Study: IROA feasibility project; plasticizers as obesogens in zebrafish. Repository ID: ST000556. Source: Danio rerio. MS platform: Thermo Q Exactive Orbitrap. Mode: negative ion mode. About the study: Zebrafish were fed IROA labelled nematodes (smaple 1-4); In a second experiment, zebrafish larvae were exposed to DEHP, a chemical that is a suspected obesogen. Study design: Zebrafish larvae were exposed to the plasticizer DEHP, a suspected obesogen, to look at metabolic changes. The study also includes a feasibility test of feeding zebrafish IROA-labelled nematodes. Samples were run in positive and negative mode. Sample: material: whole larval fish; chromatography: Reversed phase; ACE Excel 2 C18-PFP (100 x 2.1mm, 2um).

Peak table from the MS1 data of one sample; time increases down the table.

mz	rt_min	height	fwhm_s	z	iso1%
88.902	3.99	7.3e4	2	-	-
117.056	4.01	7.2e4	5	-	-
156.962	4.01	3.0e4	33	-	-
208.917	4.03	2.8e4	4	-	-
88.965	4.04	1.7e5	6	-	-
88.902	4.05	6.4e4	2	-	-
89.074	4.06	1.7e5	2	-	-
88.899	4.06	1.6e5	2	-	-
89.076	4.06	6.1e4	1	-	-
240.928	4.07	9.7e4	252	-	-
374.912	4.08	2.8e4	3	-	-
89.075	4.08	1.3e5	1	-	-
88.899	4.08	9.7e4	1	-	-
100.985	4.10	3.4e4	3	-	-
89.075	4.10	1.4e5	1	-	-
88.899	4.10	1.2e5	1	-	-
144.975	4.10	3.4e4	8	-	-
88.902	4.10	7.5e4	3	-	-
100.988	4.12	8.1e4	20	-	-
72.992	4.12	1.7e5	9	-	-
89.075	4.16	1.5e5	2	-	-
88.899	4.16	1.3e5	4	-	-
268.953	4.18	3.4e4	10	-	-
89.009	4.18	1.8e5	14	-	-
312.895	4.18	3.5e4	19	-	-
238.877	4.18	2.6e4	6	-	-
89.076	4.19	1.2e5	1	-	-
308.915	4.19	2.6e4	2	-	-
88.901	4.20	1.2e5	3	-	-
202.941	4.20	7.4e4	239	-	-
256.955	4.25	5.0e4	235	-	-
84.990	4.27	1.3e5	359	-	-
89.075	4.28	1.9e5	2	-	-
88.899	4.28	1.6e5	2	-	-
196.921	4.28	6.9e4	253	-	-
198.894	4.29	2.8e4	5	-	-
88.965	4.30	1.7e5	2	-	-
88.901	4.30	1.2e5	2	-	-
89.010	4.32	1.7e5	8	-	-
100.988	4.32	8.9e4	5	-	-
100.988	4.35	7.7e4	3	-	-
87.008	4.38	5.1e4	43	-	-
88.901	4.39	9.8e4	2	-	-
240.910	4.40	6.1e4	243	-	-
144.923	4.40	2.9e4	9	-	-
172.970	4.41	3.9e4	132	-	-
246.970	4.41	3.6e4	4	-	-
232.902	4.42	8.7e4	312	-	-
268.953	4.42	3.5e4	59	-	-
89.010	4.43	1.6e5	3	-	-
89.075	4.45	1.7e5	2	-	-
88.902	4.45	9.5e4	2	-	-
88.899	4.46	1.5e5	2	-	-
88.965	4.46	1.7e5	11	-	-
72.992	4.47	1.7e5	18	-	-
298.916	4.47	2.8e4	2	-	-
208.947	4.48	2.9e4	58	-	-
100.988	4.49	8.6e4	8	-	-
118.992	4.50	2.7e4	27	-	-
88.899	4.50	1.7e5	2	-	-
89.010	4.50	1.7e5	6	-	-
88.902	4.51	1.1e5	2	-	-
111.973	4.52	3.5e4	98	-	-
72.992	4.53	1.7e5	6	-	-
100.988	4.53	7.3e4	2	-	-
88.966	4.56	1.8e5	4	-	-
89.075	4.57	1.9e5	1	-	-
88.965	4.60	1.7e5	3	-	-
238.878	4.60	3.0e4	8	-	-
256.902	4.60	2.5e4	6	-	-
88.901	4.60	4.9e4	2	-	-
219.893	4.60	2.4e4	3	-	-
307.928	4.61	5.2e4	237	-	-
100.988	4.63	8.3e4	8	-	-
131.035	4.65	5.4e4	5	-	-
88.901	4.66	1.2e5	1	-	-
88.966	4.66	1.6e5	4	-	-
89.011	4.67	1.0e5	1	-	-
100.988	4.69	8.0e4	2	-	-
328.907	4.69	3.0e4	9	-	-
160.918	4.69	2.5e4	1	-	-
198.894	4.69	2.7e4	2	-	-
89.076	4.69	4.4e4	2	-	-
100.988	4.71	8.5e4	2	-	-
222.947	4.71	3.3e4	26	-	-
89.010	4.71	1.8e5	11	-	-
72.992	4.71	1.7e5	11	-	-
100.985	4.72	2.5e4	3	-	-
89.074	4.72	1.6e5	1	-	-
88.899	4.72	1.2e5	1	-	-
88.965	4.74	1.7e5	8	-	-
88.901	4.75	9.0e4	2	-	-
440.885	4.75	2.5e4	2	-	-
246.944	4.79	3.0e4	17	-	-
89.011	4.80	1.1e5	2	-	-
100.988	4.80	8.6e4	13	-	-
89.075	4.80	1.9e5	1	-	-
88.899	4.81	1.4e5	1	-	-
89.075	4.84	1.9e5	2	-	-
88.899	4.84	1.5e5	3	-	-
128.980	4.85	9.4e4	255	-	-
78.958	4.85	2.5e4	7	-	-
72.992	4.90	1.7e5	12	-	-
88.902	4.91	8.0e4	3	-	-
88.899	4.91	1.7e5	2	-	-
530.878	4.92	2.5e4	2	-	-
284.917	4.95	4.8e4	120	-	-
88.902	4.96	7.6e4	2	-	-
334.920	4.97	7.8e4	236	-	-
88.899	4.97	1.5e5	3	-	-
238.878	4.99	2.6e4	5	-	-
72.992	5.02	1.7e5	11	-	-
88.965	5.03	1.7e5	2	-	-
340.937	5.03	3.1e4	7	-	-
92.007	5.04	7.1e4	62	-	-
100.988	5.05	8.1e4	8	-	-
88.966	5.05	1.5e5	2	-	-
170.020	5.05	3.4e4	5	-	-
88.901	5.07	1.1e5	3	-	-
144.923	5.07	2.9e4	25	-	-
424.921	5.08	4.9e4	250	-	-
290.947	5.08	3.1e4	11	-	-
88.899	5.09	1.6e5	3	-	-
88.966	5.09	1.4e5	2	-	-
146.946	5.11	5.7e4	294	-	-
100.988	5.12	8.6e4	2	-	-
100.988	5.17	8.4e4	6	-	-
72.992	5.19	1.6e5	1	-	-
198.894	5.19	2.5e4	4	-	-
72.992	5.21	1.5e5	1	-	-
72.992	5.24	1.8e5	3	-	-
88.899	5.25	1.8e5	1	-	-
246.970	5.26	2.6e4	28	-	-
100.988	5.26	8.5e4	4	-	-
88.899	5.29	1.4e5	2	-	-
89.075	5.29	1.9e5	2	-	-
92.007	5.30	6.4e4	13	-	-
88.901	5.30	1.4e5	2	-	-
117.986	5.32	1.5e5	308	-	-
100.988	5.32	8.6e4	4	-	-
298.916	5.33	4.2e4	10	-	-
259.875	5.34	3.1e4	9	-	-
208.048	5.35	3.2e4	6	-	-
89.075	5.35	1.8e5	2	-	-
320.060	5.35	1.1e5	7	1	15
344.083	5.35	3.3e4	4	-	-
343.074	5.36	9.1e4	6	-	-
382.030	5.36	3.5e4	6	-	-
88.901	5.36	1.2e5	1	-	-
364.051	5.37	6.9e4	7	-	-
231.978	5.38	2.9e4	13	-	-
222.936	5.38	2.9e4	11	-	-
254.089	5.39	6.2e4	7	-	-
530.878	5.42	2.7e4	2	-	-
178.958	5.42	2.5e4	6	-	-
89.009	5.42	1.7e5	3	-	-
78.958	5.44	2.6e4	4	-	-
88.965	5.45	1.9e5	3	-	-
88.899	5.46	1.5e5	2	-	-
89.075	5.47	1.6e5	2	-	-
88.901	5.48	1.4e5	1	-	-
89.077	5.48	4.2e4	2	-	-
92.007	5.48	7.0e4	15	-	-
134.994	5.51	1.4e5	245	-	-
88.899	5.52	1.3e5	1	-	-
100.988	5.53	8.8e4	20	-	-
89.010	5.53	1.8e5	6	-	-
138.965	5.53	4.7e4	240	-	-
88.965	5.56	1.6e5	5	-	-
89.076	5.57	1.3e5	1	-	-
259.875	5.57	3.5e4	2	-	-
88.901	5.58	9.3e4	3	-	-
169.014	5.58	4.2e4	6	-	-
89.074	5.59	1.7e5	3	-	-
88.899	5.59	1.3e5	4	-	-
346.056	5.60	7.0e4	6	1	9
89.010	5.62	1.7e5	14	-	-
88.965	5.64	1.5e5	6	-	-
120.002	5.65	2.6e4	6	-	-
196.941	5.65	2.5e4	2	-	-
89.075	5.71	1.8e5	2	-	-
88.899	5.71	1.6e5	2	-	-
87.008	5.71	6.8e4	62	-	-
118.992	5.71	2.8e4	22	-	-
88.901	5.72	1.2e5	1	-	-
208.065	5.72	3.0e4	5	-	-
89.077	5.73	4.5e4	1	-	-
100.988	5.74	7.0e4	8	-	-
259.876	5.79	2.8e4	4	-	-
88.965	5.81	1.3e5	11	-	-
88.902	5.81	5.0e4	2	-	-
89.075	5.82	1.3e5	2	-	-
189.999	5.82	3.0e4	22	-	-
88.899	5.82	1.2e5	1	-	-
101.007	5.82	3.7e4	61	-	-
100.988	5.84	5.7e4	1	-	-
100.988	5.87	5.2e4	2	-	-
100.988	5.89	5.3e4	3	-	-
89.075	5.89	1.5e5	2	-	-
88.899	5.90	1.4e5	2	-	-
89.077	5.90	7.1e4	1	-	-
88.901	5.91	9.5e4	3	-	-
117.056	5.91	5.2e4	5	-	-
100.988	5.94	4.9e4	3	-	-
309.109	5.95	4.5e4	3	-	-
89.075	5.96	1.1e5	3	-	-
88.901	5.96	8.8e4	1	-	-
100.988	5.97	4.9e4	2	-	-
88.965	5.98	1.2e5	15	-	-
100.988	5.99	5.2e4	3	-	-
174.004	6.01	3.6e4	29	-	-
149.009	6.01	5.7e4	43	-	-
184.970	6.01	3.3e4	52	-	-
89.075	6.02	1.4e5	1	-	-
88.901	6.02	9.1e4	2	-	-
92.025	6.03	8.7e4	13	-	-
211.981	6.04	4.3e4	59	-	-
88.899	6.05	1.1e5	2	-	-
164.058	6.05	3.6e4	3	-	-
208.048	6.05	2.8e4	3	-	-
89.075	6.05	1.3e5	2	-	-
206.032	6.05	3.8e4	3	-	-
131.035	6.06	1.5e5	4	-	-
89.077	6.06	3.8e4	1	-	-
310.930	6.06	2.7e4	12	-	-
185.020	6.07	2.6e4	3	-	-
146.010	6.09	7.0e4	55	-	-
155.010	6.09	4.5e4	43	-	-
201.015	6.09	4.4e4	40	-	-
148.025	6.09	1.3e5	62	-	-
115.999	6.09	6.3e4	59	-	-
127.999	6.09	4.1e4	32	-	-
403.074	6.09	2.8e4	3	-	-
619.104	6.09	2.6e4	2	-	-
397.030	6.10	1.7e5	3	1	17
325.032	6.10	7.2e4	3	1	10
311.062	6.10	4.5e4	3	-	-
441.020	6.10	4.2e4	3	-	-
465.020	6.10	3.2e4	3	-	-
117.019	6.10	3.0e4	8	-	-
557.133	6.10	1.2e5	2	1	32
269.089	6.10	1.1e5	3	-	-
368.083	6.10	5.3e4	2	-	-
381.067	6.10	5.0e4	2	-	-
115.015	6.10	4.7e4	86	-	-
365.084	6.10	2.8e4	2	-	-
365.051	6.10	6.8e4	2	-	-
100.988	6.10	5.0e4	6	-	-
352.090	6.10	3.2e4	2	-	-
92.025	6.11	9.8e4	6	-	-
403.048	6.11	8.4e4	3	1	20
89.075	6.11	1.1e5	2	-	-
88.902	6.11	3.3e4	2	-	-
92.007	6.11	7.3e4	39	-	-
89.011	6.11	6.3e4	3	-	-
89.074	6.13	8.9e4	1	-	-
310.931	6.13	2.8e4	9	-	-
88.899	6.13	9.8e4	2	-	-
298.916	6.14	2.6e4	9	-	-
89.024	6.14	7.1e4	87	-	-
100.988	6.14	4.8e4	3	-	-
232.974	6.16	3.2e4	8	-	-
89.075	6.16	8.2e4	2	-	-
316.039	6.17	2.6e4	1	-	-
97.065	6.18	4.5e4	3	-	-
88.901	6.18	4.1e4	2	-	-
159.066	6.19	1.5e5	3	1	9
101.024	6.19	4.2e4	3	-	-
227.054	6.19	3.7e4	3	-	-
304.914	6.19	4.9e4	9	-	-
112.989	6.20	2.6e4	2	-	-
89.075	6.21	8.6e4	1	-	-
92.007	6.21	7.2e4	10	-	-
160.025	6.22	4.1e4	53	-	-
237.087	6.22	2.5e4	2	-	-
92.025	6.22	1.1e5	3	-	-
318.060	6.23	4.4e4	2	-	-
394.060	6.23	2.6e4	2	-	-
328.089	6.23	1.9e5	2	1	13
362.050	6.23	1.3e5	2	1	14
350.071	6.23	1.1e5	2	1	13
88.966	6.23	9.4e4	3	-	-
112.004	6.25	1.3e5	55	-	-
100.988	6.25	3.7e4	3	-	-
250.057	6.25	3.3e4	3	-	-
187.035	6.25	6.7e4	53	-	-
158.009	6.26	5.0e4	49	-	-
109.004	6.26	2.7e4	65	-	-
87.008	6.26	1.1e5	152	-	-
231.025	6.26	3.7e4	47	-	-
221.940	6.26	3.3e4	7	-	-
92.025	6.27	1.0e5	2	-	-
313.060	6.27	4.3e4	2	-	-
147.046	6.27	3.9e4	3	-	-
306.066	6.27	3.4e4	3	-	-
137.981	6.27	2.8e4	40	-	-
294.029	6.27	1.9e5	4	1	14
300.049	6.27	1.5e5	3	-	-
169.088	6.27	8.4e4	3	-	-
338.020	6.27	4.1e4	3	-	-
132.995	6.27	3.6e4	7	-	-
344.038	6.27	2.9e4	3	-	-
419.123	6.27	2.6e4	2	-	-
362.017	6.28	4.3e4	4	-	-
357.153	6.28	2.9e4	2	-	-
134.009	6.28	2.5e4	14	-	-
148.954	6.28	4.0e4	6	-	-
351.133	6.28	3.2e4	2	-	-
276.049	6.28	6.4e4	3	1	18
97.004	6.28	5.7e4	5	-	-
310.001	6.28	3.0e4	3	-	-
138.031	6.29	1.3e5	74	-	-
368.036	6.29	3.1e4	3	-	-
282.069	6.29	2.9e4	3	-	-
180.052	6.30	7.1e4	2	-	-
223.034	6.30	6.4e4	3	-	-
132.030	6.31	1.2e5	81	-	-
92.025	6.31	1.2e5	3	-	-
88.899	6.31	5.8e4	2	-	-
100.988	6.31	3.4e4	7	-	-
178.037	6.31	2.4e4	3	-	-
103.014	6.31	7.2e4	100	-	-
89.075	6.31	7.0e4	1	-	-
142.015	6.31	6.5e4	54	-	-
88.901	6.31	5.0e4	1	-	-
259.876	6.32	2.6e4	9	-	-
328.071	6.32	2.5e4	2	-	-
99.019	6.33	1.1e5	25	-	-
475.168	6.33	3.4e4	2	-	-
199.981	6.33	4.3e4	86	-	-
88.966	6.34	8.3e4	2	-	-
92.025	6.35	1.1e5	1	-	-
547.118	6.35	3.1e4	1	-	-
251.079	6.35	1.5e5	2	1	10
89.075	6.35	7.6e4	1	-	-
442.102	6.35	4.1e4	1	-	-
360.140	6.36	1.9e5	2	1	16
118.015	6.36	1.4e5	88	-	-
75.008	6.36	1.2e5	89	-	-
88.901	6.36	4.9e4	1	-	-
382.123	6.36	2.8e4	2	-	-
429.126	6.37	3.1e4	2	-	-
215.031	6.37	2.9e4	39	-	-
92.025	6.37	1.2e5	1	-	-
88.901	6.38	5.7e4	1	-	-
88.965	6.39	7.6e4	6	-	-
92.025	6.39	1.2e5	1	-	-
92.007	6.40	7.1e4	4	-	-
266.089	6.40	6.3e4	2	-	-
89.075	6.40	6.3e4	3	-	-
210.077	6.41	6.0e4	2	1	19
442.102	6.41	5.2e4	1	1	21
643.120	6.41	2.5e4	1	-	-
127.999	6.42	3.6e4	6	-	-
523.109	6.43	4.3e4	2	-	-
88.983	6.46	1.0e5	3	-	-
92.025	6.46	1.2e5	4	1	8
548.101	6.46	3.8e4	1	1	32
171.041	6.47	8.6e4	70	-	-
89.075	6.47	7.1e4	1	-	-
88.899	6.47	5.5e4	6	-	-
112.989	6.47	3.2e4	3	-	-
88.901	6.48	6.1e4	1	-	-
325.536	6.49	7.4e4	2	2	27
102.019	6.49	1.1e5	84	-	-
139.015	6.49	7.2e4	66	-	-
373.100	6.49	5.3e4	2	-	-
144.030	6.50	7.3e4	68	-	-
86.024	6.50	6.4e4	86	-	-
127.999	6.50	3.1e4	9	-	-
217.962	6.51	2.5e4	63	-	-
634.105	6.53	9.0e4	2	1	24
237.088	6.53	6.8e4	2	1	16
240.100	6.53	3.2e4	2	-	-
250.129	6.53	2.6e4	2	-	-
204.124	6.54	7.7e4	2	-	-
301.151	6.54	4.4e4	2	-	-
169.026	6.55	7.3e4	66	-	-
610.094	6.55	3.8e4	2	1	32
124.028	6.55	3.2e4	91	-	-
88.901	6.55	5.8e4	1	-	-
650.100	6.56	4.8e4	2	-	-
242.042	6.56	3.5e4	58	-	-
351.055	6.56	3.3e4	2	-	-
88.965	6.57	6.1e4	8	-	-
250.057	6.59	6.1e4	2	-	-
252.074	6.59	4.7e4	2	-	-
251.066	6.59	3.0e4	2	-	-
571.129	6.60	3.1e4	2	1	37
89.075	6.61	4.7e4	3	-	-
88.902	6.61	2.9e4	2	-	-
343.116	6.62	2.7e4	2	-	-
98.024	6.62	1.4e5	87	-	-
92.025	6.62	1.2e5	2	1	9
157.025	6.62	9.1e4	73	-	-
351.133	6.62	6.0e4	2	-	-
286.090	6.62	5.8e4	2	-	-
308.099	6.62	3.3e4	2	-	-
74.024	6.62	2.6e4	39	-	-
277.059	6.63	1.1e5	2	1	12
